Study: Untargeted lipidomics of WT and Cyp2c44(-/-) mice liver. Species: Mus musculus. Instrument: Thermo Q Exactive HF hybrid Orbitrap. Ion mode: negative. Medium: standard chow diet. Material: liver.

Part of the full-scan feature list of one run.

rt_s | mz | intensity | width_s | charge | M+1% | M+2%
352 | 508.304 | 2.4e5 | 5 | - | - | -
352 | 255.124 | 2.3e5 | 26 | - | - | -
352 | 297.099 | 2.0e5 | 8 | - | - | -
353 | 231.932 | 1.5e6 | 8 | - | - | -
353 | 319.228 | 1.5e6 | 5 | - | - | -
353 | 411.312 | 7.8e5 | 14 | 1 | 27 | -
353 | 419.193 | 6.7e5 | 5 | - | - | -
353 | 331.141 | 6.5e5 | 18 | - | - | -
353 | 329.161 | 6.5e5 | 11 | - | - | -
353 | 557.447 | 6.1e5 | 5 | - | - | -
353 | 325.185 | 5.1e5 | 7 | - | - | -
353 | 618.341 | 5.0e5 | 8 | - | - | -
353 | 381.338 | 4.9e5 | 6 | - | - | -
353 | 317.161 | 4.5e5 | 8 | - | - | -
353 | 477.234 | 4.3e5 | 10 | - | - | -
353 | 431.193 | 3.9e5 | 7 | - | - | -
353 | 447.224 | 3.8e5 | 6 | - | - | -
353 | 433.209 | 3.7e5 | 7 | - | - | -
353 | 403.162 | 3.4e5 | 8 | - | - | -
353 | 331.177 | 3.3e5 | 17 | - | - | -
353 | 297.135 | 3.2e5 | 24 | - | - | -
353 | 333.120 | 3.2e5 | 16 | - | - | -
353 | 391.199 | 3.2e5 | 9 | - | - | -
353 | 590.347 | 3.0e5 | 4 | - | - | -
353 | 557.406 | 3.0e5 | 17 | - | - | -
353 | 299.224 | 2.9e5 | 6 | - | - | -
353 | 357.193 | 2.8e5 | 18 | - | - | -
353 | 627.447 | 2.8e5 | 19 | - | - | -
353 | 339.201 | 2.6e5 | 11 | - | - | -
353 | 345.120 | 2.4e5 | 20 | - | - | -
353 | 461.203 | 2.3e5 | 5 | - | - | -
353 | 429.177 | 2.3e5 | 19 | - | - | -
353 | 489.235 | 2.3e5 | 6 | - | - | -
353 | 371.209 | 2.2e5 | 13 | - | - | -
353 | 341.198 | 2.2e5 | 4 | - | - | -
353 | 389.147 | 2.0e5 | 4 | - | - | -
353 | 201.114 | 2.0e5 | 17 | - | - | -
353 | 305.125 | 1.8e5 | 12 | - | - | -
354 | 608.321 | 1.2e6 | 6 | 1 | 30 | -
354 | 465.359 | 8.8e5 | 14 | 1 | 39 | -
354 | 479.281 | 5.5e5 | 6 | - | - | -
354 | 311.170 | 5.3e5 | 7 | - | - | -
354 | 696.373 | 5.0e5 | 4 | - | - | -
354 | 715.368 | 4.0e5 | 5 | - | - | -
354 | 341.270 | 3.3e5 | 8 | - | - | -
354 | 333.156 | 3.3e5 | 20 | - | - | -
354 | 405.178 | 2.8e5 | 6 | - | - | -
354 | 409.296 | 2.6e5 | 18 | - | - | -
354 | 257.140 | 2.6e5 | 30 | - | - | -
354 | 620.357 | 2.6e5 | 7 | - | - | -
354 | 309.208 | 2.5e5 | 4 | - | - | -
354 | 385.151 | 2.2e5 | 21 | - | - | -
354 | 203.056 | 2.2e5 | 24 | - | - | -
354 | 657.458 | 2.1e5 | 8 | - | - | -
354 | 361.188 | 2.0e5 | 9 | - | - | -
354 | 521.261 | 2.0e5 | 12 | - | - | -
354 | 274.101 | 2.0e5 | 25 | - | - | -
354 | 415.235 | 2.0e5 | 12 | - | - | -
354 | 679.480 | 1.9e5 | 15 | - | - | -
354 | 355.177 | 1.8e5 | 11 | - | - | -
355 | 556.304 | 1.6e6 | 4 | - | - | -
355 | 509.385 | 1.3e6 | 18 | - | - | -
355 | 523.401 | 1.1e6 | 19 | 1 | 43 | -
355 | 567.427 | 1.1e6 | 20 | - | - | -
355 | 580.362 | 1.0e6 | 6 | 1 | 38 | -
355 | 757.415 | 8.4e5 | 5 | 1 | 52 | -
355 | 693.423 | 7.6e5 | 7 | - | - | -
355 | 415.271 | 7.2e5 | 5 | - | - | -
355 | 465.395 | 6.9e5 | 8 | 1 | 30 | -
355 | 597.437 | 6.6e5 | 20 | 1 | 37 | -
355 | 435.348 | 6.6e5 | 6 | - | - | -
355 | 441.359 | 6.1e5 | 25 | - | - | -
355 | 495.370 | 5.7e5 | 20 | - | - | -
355 | 604.363 | 5.7e5 | 4 | - | - | -
355 | 325.276 | 5.6e5 | 7 | - | - | -
355 | 623.453 | 5.5e5 | 18 | 1 | 41 | -
355 | 355.286 | 5.5e5 | 7 | - | - | -
355 | 397.260 | 5.2e5 | 5 | - | - | -
355 | 565.411 | 5.0e5 | 21 | - | - | -
355 | 891.472 | 4.9e5 | 20 | - | - | -
355 | 607.458 | 4.8e5 | 17 | - | - | -
355 | 309.175 | 4.5e5 | 16 | - | - | -
355 | 293.180 | 4.4e5 | 14 | - | - | -
355 | 357.156 | 4.0e5 | 11 | - | - | -
355 | 585.437 | 3.9e5 | 20 | - | - | -
355 | 521.386 | 3.7e5 | 15 | - | - | -
355 | 792.468 | 3.7e5 | 6 | - | - | -
355 | 383.281 | 3.7e5 | 18 | - | - | -
355 | 427.380 | 3.7e5 | 7 | - | - | -
355 | 201.077 | 3.6e5 | 85 | - | - | -
355 | 371.172 | 3.4e5 | 19 | - | - | -
355 | 299.187 | 3.3e5 | 22 | - | - | -
355 | 285.135 | 3.1e5 | 44 | - | - | -
355 | 651.484 | 2.9e5 | 23 | - | - | -
355 | 456.379 | 2.9e5 | 20 | - | - | -
355 | 243.124 | 2.9e5 | 35 | - | - | -
355 | 483.334 | 2.9e5 | 20 | - | - | -
355 | 341.161 | 2.6e5 | 11 | - | - | -
355 | 982.479 | 2.6e5 | 14 | - | - | -
355 | 385.188 | 2.6e5 | 24 | - | - | -
355 | 325.239 | 2.5e5 | 27 | - | - | -
355 | 287.151 | 2.5e5 | 26 | - | - | -
355 | 443.229 | 2.5e5 | 8 | - | - | -
355 | 245.067 | 2.4e5 | 19 | - | - | -
355 | 341.234 | 2.4e5 | 11 | - | - | -
355 | 653.499 | 2.4e5 | 19 | - | - | -
355 | 824.473 | 2.2e5 | 6 | - | - | -
355 | 269.176 | 2.2e5 | 26 | - | - | -
355 | 301.167 | 2.2e5 | 27 | - | - | -
355 | 371.281 | 2.1e5 | 22 | - | - | -
355 | 247.119 | 2.1e5 | 27 | - | - | -
355 | 369.156 | 2.0e5 | 9 | - | - | -
355 | 584.462 | 2.0e5 | 24 | - | - | -
355 | 613.468 | 2.0e5 | 12 | - | - | -
355 | 325.130 | 2.0e5 | 20 | - | - | -
355 | 257.067 | 2.0e5 | 24 | - | - | -
355 | 693.495 | 2.0e5 | 14 | - | - | -
355 | 397.226 | 1.9e5 | 4 | - | - | -
355 | 423.313 | 1.9e5 | 13 | - | - | -
356 | 231.088 | 9.9e5 | 50 | - | - | -
356 | 401.291 | 9.1e5 | 3 | - | - | -
356 | 651.520 | 8.6e5 | 5 | - | - | -
356 | 367.322 | 8.5e5 | 4 | - | - | -
356 | 533.327 | 7.8e5 | 4 | - | - | -
356 | 325.218 | 5.3e5 | 7 | - | - | -
356 | 530.287 | 4.1e5 | 5 | - | - | -
356 | 550.316 | 4.0e5 | 5 | - | - | -
356 | 213.077 | 3.4e5 | 39 | - | - | -
356 | 978.521 | 3.1e5 | 36 | - | - | -
356 | 568.466 | 2.3e5 | 10 | - | - | -
356 | 243.160 | 1.9e5 | 14 | - | - | -
357 | 583.343 | 6.6e5 | 5 | - | - | -
357 | 534.283 | 5.5e5 | 5 | - | - | -
358 | 416.285 | 7.6e5 | 5 | - | - | -
358 | 343.250 | 7.0e5 | 7 | - | - | -
358 | 621.335 | 5.3e5 | 5 | - | - | -
358 | 335.218 | 5.2e5 | 5 | - | - | -
358 | 530.371 | 1.7e5 | 6 | - | - | -
358 | 922.533 | 1.4e5 | 7 | - | - | -
358 | 271.192 | 1.2e5 | 6 | - | - | -
358 | 221.119 | 1.2e5 | 6 | - | - | -
359 | 503.352 | 3.1e5 | 7 | - | - | -
359 | 343.286 | 2.5e5 | 5 | - | - | -
359 | 1038.543 | 1.8e5 | 7 | - | - | -
359 | 223.134 | 1.5e5 | 6 | - | - | -
359 | 225.114 | 1.3e5 | 6 | - | - | -
359 | 259.155 | 1.2e5 | 5 | - | - | -
359 | 297.172 | 1.1e5 | 6 | - | - | -
360 | 664.401 | 9.6e5 | 5 | - | - | -
360 | 489.307 | 9.3e5 | 11 | - | - | -
360 | 1010.511 | 1.5e5 | 7 | - | - | -
360 | 241.145 | 1.3e5 | 6 | - | - | -
360 | 231.124 | 1.2e5 | 6 | - | - | -
362 | 609.359 | 1.1e6 | 5 | - | - | -
363 | 398.336 | 2.1e5 | 6 | - | - | -
364 | 425.292 | 1.2e6 | 7 | - | - | -
364 | 415.161 | 4.9e5 | 8 | - | - | -
365 | 425.328 | 1.4e6 | 9 | 1 | 29 | -
365 | 231.932 | 1.3e6 | 10 | - | - | -
365 | 387.276 | 1.3e6 | 6 | - | - | -
365 | 618.342 | 1.2e6 | 5 | - | - | -
365 | 299.260 | 1.1e6 | 11 | 1 | 17 | -
365 | 265.148 | 9.2e5 | 10 | - | - | -
365 | 479.375 | 9.2e5 | 5 | - | - | -
365 | 704.415 | 8.3e5 | 9 | - | - | -
365 | 694.429 | 7.2e5 | 4 | 1 | 48 | -
365 | 859.482 | 7.1e5 | 6 | - | - | -
365 | 592.325 | 6.3e5 | 4 | - | - | -
365 | 739.367 | 6.3e5 | 4 | - | - | -
365 | 413.291 | 5.0e5 | 3 | - | - | -
365 | 513.338 | 4.9e5 | 3 | - | - | -
365 | 916.484 | 4.8e5 | 8 | - | - | -
365 | 571.343 | 4.3e5 | 6 | - | - | -
365 | 683.510 | 4.0e5 | 21 | - | - | -
365 | 564.331 | 3.8e5 | 5 | - | - | -
365 | 827.492 | 3.4e5 | 11 | - | - | -
365 | 892.481 | 3.4e5 | 10 | - | - | -
365 | 699.504 | 3.3e5 | 14 | - | - | -
365 | 247.083 | 3.0e5 | 37 | - | - | -
365 | 640.487 | 2.6e5 | 21 | - | - | -
366 | 677.455 | 1.5e6 | 6 | 1 | 55 | -
366 | 950.489 | 1.4e6 | 10 | 1 | 61 | -
366 | 636.350 | 1.2e6 | 7 | - | - | -
366 | 725.387 | 1.1e6 | 4 | - | - | -
366 | 344.280 | 1.0e6 | 4 | - | - | -
366 | 214.969 | 8.5e5 | 8 | - | - | -
366 | 311.170 | 6.2e5 | 7 | - | - | -
366 | 549.417 | 6.1e5 | 10 | 1 | 56 | -
366 | 569.442 | 5.9e5 | 34 | 1 | 46 | -
366 | 738.419 | 5.7e5 | 5 | - | - | -
366 | 325.185 | 5.6e5 | 7 | - | - | -
366 | 481.299 | 4.9e5 | 4 | - | - | -
366 | 309.175 | 4.8e5 | 10 | - | - | -
366 | 488.074 | 4.7e5 | 5 | - | - | -
366 | 447.224 | 4.1e5 | 11 | - | - | -
366 | 453.287 | 3.7e5 | 18 | - | - | -
366 | 443.154 | 3.7e5 | 6 | - | - | -
366 | 319.141 | 3.3e5 | 17 | - | - | -
366 | 301.094 | 3.1e5 | 11 | - | - | -
366 | 241.072 | 3.0e5 | 39 | - | - | -
367 | 328.130 | 1.5e6 | 5 | - | - | -
367 | 476.317 | 1.5e6 | 4 | - | - | -
367 | 754.391 | 1.2e6 | 6 | 1 | 62 | -
367 | 539.432 | 1.1e6 | 27 | 1 | 37 | -
367 | 488.315 | 9.9e5 | 4 | - | - | -
367 | 478.294 | 9.0e5 | 6 | 1 | 39 | -
367 | 730.430 | 8.8e5 | 5 | - | - | -
367 | 724.405 | 6.9e5 | 5 | - | - | -
367 | 514.166 | 6.9e5 | 6 | - | - | -
367 | 922.458 | 6.4e5 | 6 | 1 | 39 | -
367 | 709.527 | 4.7e5 | 10 | - | - | -
367 | 555.390 | 4.4e5 | 7 | - | - | -
367 | 473.240 | 4.3e5 | 8 | - | - | -
367 | 315.110 | 4.3e5 | 10 | - | - | -
367 | 533.261 | 4.1e5 | 8 | - | - | -
367 | 289.094 | 4.0e5 | 10 | - | - | -
367 | 513.379 | 3.9e5 | 8 | - | - | -
367 | 347.136 | 3.7e5 | 21 | - | - | -
367 | 343.177 | 3.7e5 | 16 | - | - | -
367 | 385.261 | 3.6e5 | 13 | - | - | -
367 | 413.182 | 3.6e5 | 15 | - | - | -
367 | 946.532 | 3.5e5 | 21 | - | - | -
367 | 669.494 | 3.3e5 | 20 | - | - | -
367 | 519.405 | 3.2e5 | 8 | - | - | -
367 | 919.504 | 3.2e5 | 11 | - | - | -
367 | 459.224 | 3.2e5 | 21 | - | - | -
367 | 353.201 | 3.1e5 | 6 | - | - | -
367 | 503.250 | 3.0e5 | 18 | - | - | -
367 | 489.234 | 2.9e5 | 19 | - | - | -
367 | 355.141 | 2.6e5 | 15 | - | - | -
368 | 711.505 | 3.4e5 | 14 | - | - | -
368 | 359.135 | 3.4e5 | 14 | - | - | -
369 | 379.322 | 7.4e5 | 4 | - | - | -
369 | 347.172 | 4.5e5 | 21 | - | - | -
369 | 261.098 | 3.3e5 | 44 | - | - | -
369 | 475.219 | 3.1e5 | 22 | - | - | -
369 | 489.271 | 2.8e5 | 5 | - | - | -
369 | 399.166 | 2.8e5 | 10 | - | - | -
369 | 377.274 | 2.6e5 | 8 | - | - | -
369 | 737.522 | 2.4e5 | 25 | - | - | -
369 | 521.261 | 2.2e5 | 8 | - | - | -
370 | 550.316 | 1.6e6 | 4 | - | - | -
370 | 479.411 | 1.2e6 | 11 | - | - | -
370 | 594.378 | 1.1e6 | 5 | 1 | 33 | -
370 | 460.365 | 8.6e5 | 4 | - | - | -
370 | 541.412 | 8.1e5 | 9 | 1 | 31 | -
370 | 287.114 | 7.7e5 | 72 | - | - | -
370 | 257.103 | 7.2e5 | 49 | - | - | -
370 | 578.347 | 6.9e5 | 4 | - | - | -
370 | 511.437 | 6.5e5 | 28 | - | - | -
370 | 389.183 | 5.7e5 | 21 | - | - | -
370 | 627.484 | 5.1e5 | 11 | - | - | -
370 | 641.463 | 4.7e5 | 44 | - | - | -
370 | 255.088 | 4.6e5 | 46 | - | - | -
370 | 241.108 | 3.7e5 | 77 | - | - | -
370 | 445.245 | 3.4e5 | 11 | - | - | -
370 | 367.322 | 3.4e5 | 8 | - | - | -
370 | 399.312 | 3.3e5 | 16 | - | - | -
370 | 367.286 | 3.2e5 | 5 | - | - | -
370 | 447.188 | 3.1e5 | 16 | - | - | -
370 | 391.199 | 3.0e5 | 5 | - | - | -
370 | 697.489 | 2.9e5 | 15 | - | - | -
370 | 257.140 | 2.9e5 | 16 | - | - | -
370 | 455.230 | 2.9e5 | 4 | - | - | -
370 | 650.367 | 2.8e5 | 4 | - | - | -
370 | 215.056 | 2.7e5 | 8 | - | - | -
370 | 663.485 | 2.7e5 | 14 | - | - | -
370 | 239.093 | 2.6e5 | 32 | - | - | -
370 | 405.213 | 2.6e5 | 9 | - | - | -
370 | 217.108 | 2.6e5 | 56 | - | - | -
370 | 213.114 | 2.6e5 | 16 | - | - | -
370 | 287.151 | 2.5e5 | 19 | - | - | -
370 | 301.167 | 2.3e5 | 10 | - | - | -
370 | 401.219 | 2.2e5 | 12 | - | - | -
370 | 398.336 | 2.2e5 | 8 | - | - | -
370 | 621.438 | 2.2e5 | 9 | - | - | -
370 | 585.437 | 2.1e5 | 7 | - | - | -
370 | 283.155 | 2.1e5 | 9 | - | - | -
370 | 325.132 | 2.0e5 | 6 | - | - | -
371 | 325.240 | 1.2e6 | 4 | - | - | -
371 | 325.276 | 8.7e5 | 6 | - | - | -
371 | 554.328 | 4.4e5 | 4 | - | - | -
371 | 411.276 | 4.1e5 | 14 | - | - | -
371 | 381.301 | 3.1e5 | 11 | - | - | -
371 | 922.533 | 2.8e5 | 6 | - | - | -
372 | 681.494 | 4.3e5 | 43 | - | - | -
372 | 357.265 | 4.2e5 | 6 | - | - | -
372 | 632.358 | 3.6e5 | 10 | - | - | -
372 | 372.125 | 3.2e5 | 4 | - | - | -
373 | 539.353 | 1.3e6 | 3 | - | - | -
373 | 618.395 | 1.1e6 | 4 | - | - | -
373 | 370.296 | 9.2e5 | 7 | - | - | -
374 | 724.478 | 9.8e5 | 4 | - | - | -
374 | 417.315 | 7.7e5 | 4 | - | - | -
374 | 416.318 | 6.4e5 | 4 | - | - | -
374 | 981.521 | 1.6e5 | 4 | - | - | -
375 | 383.355 | 1.4e6 | 6 | 1 | 23 | -
375 | 518.325 | 6.5e5 | 4 | - | - | -
375 | 285.244 | 6.0e5 | 5 | - | - | -
377 | 511.401 | 1.5e6 | 44 | 1 | 35 | -
377 | 481.426 | 1.1e6 | 8 | 1 | 33 | -
377 | 469.353 | 9.1e5 | 9 | - | - | -
377 | 289.130 | 7.6e5 | 21 | - | - | -
377 | 273.135 | 7.4e5 | 16 | - | - | -
377 | 409.333 | 7.2e5 | 14 | - | - | -
377 | 425.292 | 6.9e5 | 10 | - | - | -
377 | 549.380 | 6.5e5 | 8 | - | - | -
377 | 421.273 | 5.6e5 | 3 | - | - | -
377 | 339.291 | 5.1e5 | 4 | - | - | -
377 | 886.509 | 3.7e5 | 10 | - | - | -
377 | 283.119 | 3.6e5 | 50 | - | - | -
377 | 612.492 | 3.3e5 | 8 | - | - | -
377 | 626.472 | 2.9e5 | 20 | - | - | -
377 | 539.468 | 2.8e5 | 20 | - | - | -
377 | 285.208 | 2.6e5 | 14 | - | - | -
378 | 558.334 | 1.4e6 | 5 | 1 | 25 | -
378 | 636.349 | 1.4e6 | 8 | 1 | 32 | -
378 | 445.209 | 3.0e5 | 18 | - | - | -
378 | 215.129 | 2.3e5 | 9 | - | - | -
378 | 241.145 | 1.8e5 | 5 | - | - | -
378 | 653.463 | 3.7e5 | 21 | - | - | -
378 | 622.476 | 2.1e5 | 14 | - | - | -
378 | 505.266 | 2.1e5 | 15 | - | - | -
380 | 259.243 | 9.7e5 | 4 | - | - | -
380 | 369.301 | 8.7e5 | 8 | - | - | -
380 | 625.469 | 6.9e5 | 36 | - | - | -
380 | 622.373 | 6.0e5 | 4 | - | - | -
380 | 573.358 | 5.8e5 | 6 | - | - | -
380 | 327.255 | 4.7e5 | 8 | - | - | -
380 | 563.431 | 4.0e5 | 10 | - | - | -
380 | 679.479 | 3.8e5 | 22 | - | - | -
380 | 213.077 | 3.5e5 | 16 | - | - | -
380 | 419.229 | 3.5e5 | 9 | - | - | -
380 | 357.192 | 3.4e5 | 14 | - | - | -
380 | 739.536 | 3.3e5 | 19 | - | - | -
380 | 377.183 | 3.1e5 | 15 | - | - | -
380 | 541.448 | 3.1e5 | 9 | - | - | -
380 | 371.208 | 2.9e5 | 11 | - | - | -
380 | 508.409 | 2.7e5 | 13 | - | - | -
380 | 405.177 | 2.6e5 | 13 | - | - | -
380 | 665.463 | 2.6e5 | 9 | - | - | -
380 | 684.514 | 2.5e5 | 9 | - | - | -
380 | 711.542 | 2.4e5 | 15 | - | - | -
380 | 341.234 | 2.3e5 | 15 | - | - | -
380 | 725.557 | 2.2e5 | 14 | - | - | -
380 | 227.129 | 2.0e5 | 15 | - | - | -
381 | 551.433 | 1.2e6 | 21 | 1 | 36 | -
381 | 581.442 | 9.3e5 | 43 | - | - | -
381 | 439.344 | 8.8e5 | 9 | - | - | -
381 | 583.457 | 8.5e5 | 42 | 1 | 44 | -
381 | 371.221 | 8.2e5 | 4 | - | - | -
381 | 595.458 | 7.6e5 | 21 | 1 | 40 | -
381 | 521.421 | 7.3e5 | 10 | 1 | 30 | -
381 | 341.207 | 6.4e5 | 5 | - | - | -
381 | 608.358 | 6.2e5 | 5 | - | - | -
381 | 497.291 | 5.9e5 | 4 | - | - | -
381 | 665.499 | 5.6e5 | 21 | - | - | -
381 | 637.469 | 5.5e5 | 21 | 1 | 39 | -
381 | 429.286 | 5.0e5 | 4 | - | - | -
381 | 884.494 | 4.1e5 | 9 | - | - | -
381 | 495.441 | 3.9e5 | 4 | - | - | -
381 | 429.213 | 3.6e5 | 15 | - | - | -
381 | 649.505 | 3.4e5 | 15 | - | - | -
381 | 577.447 | 3.4e5 | 9 | - | - | -
381 | 269.103 | 3.3e5 | 21 | - | - | -
381 | 667.478 | 3.1e5 | 20 | - | - | -
381 | 243.124 | 2.8e5 | 16 | - | - | -
381 | 810.493 | 2.6e5 | 9 | - | - | -
381 | 571.457 | 2.4e5 | 7 | - | - | -
381 | 295.229 | 1.3e6 | 4 | - | - | -
381 | 537.417 | 1.1e6 | 6 | 1 | 37 | -
381 | 513.416 | 8.3e5 | 6 | - | - | -
381 | 527.432 | 7.4e5 | 10 | 1 | 27 | -
381 | 826.489 | 7.2e5 | 5 | - | - | -
381 | 681.531 | 6.1e5 | 5 | - | - | -
381 | 559.378 | 5.6e5 | 4 | - | - | -
381 | 621.474 | 5.6e5 | 37 | - | - | -
381 | 441.396 | 5.2e5 | 16 | - | - | -
381 | 660.388 | 4.8e5 | 4 | - | - | -
381 | 311.260 | 4.8e5 | 7 | - | - | -
381 | 593.443 | 4.2e5 | 22 | - | - | -
381 | 695.510 | 4.0e5 | 21 | - | - | -
381 | 552.331 | 3.4e5 | 9 | - | - | -
381 | 641.498 | 3.3e5 | 16 | - | - | -
381 | 946.530 | 3.2e5 | 5 | - | - | -
381 | 599.453 | 3.0e5 | 22 | - | - | -
381 | 555.462 | 2.4e5 | 13 | - | - | -
381 | 405.214 | 2.3e5 | 3 | - | - | -
381 | 461.203 | 2.3e5 | 15 | - | - | -
382 | 635.493 | 1.5e6 | 4 | - | - | -
382 | 582.341 | 1.1e6 | 3 | - | - | -
382 | 611.453 | 7.9e5 | 21 | - | - | -
382 | 418.310 | 7.3e5 | 5 | - | - | -
382 | 341.249 | 6.0e5 | 3 | - | - | -
382 | 357.302 | 5.0e5 | 3 | - | - | -
382 | 503.322 | 4.0e5 | 3 | - | - | -
382 | 555.427 | 3.8e5 | 46 | - | - | -
382 | 648.387 | 3.6e5 | 4 | - | - | -
382 | 313.167 | 3.6e5 | 22 | - | - | -
382 | 381.265 | 3.5e5 | 4 | - | - | -
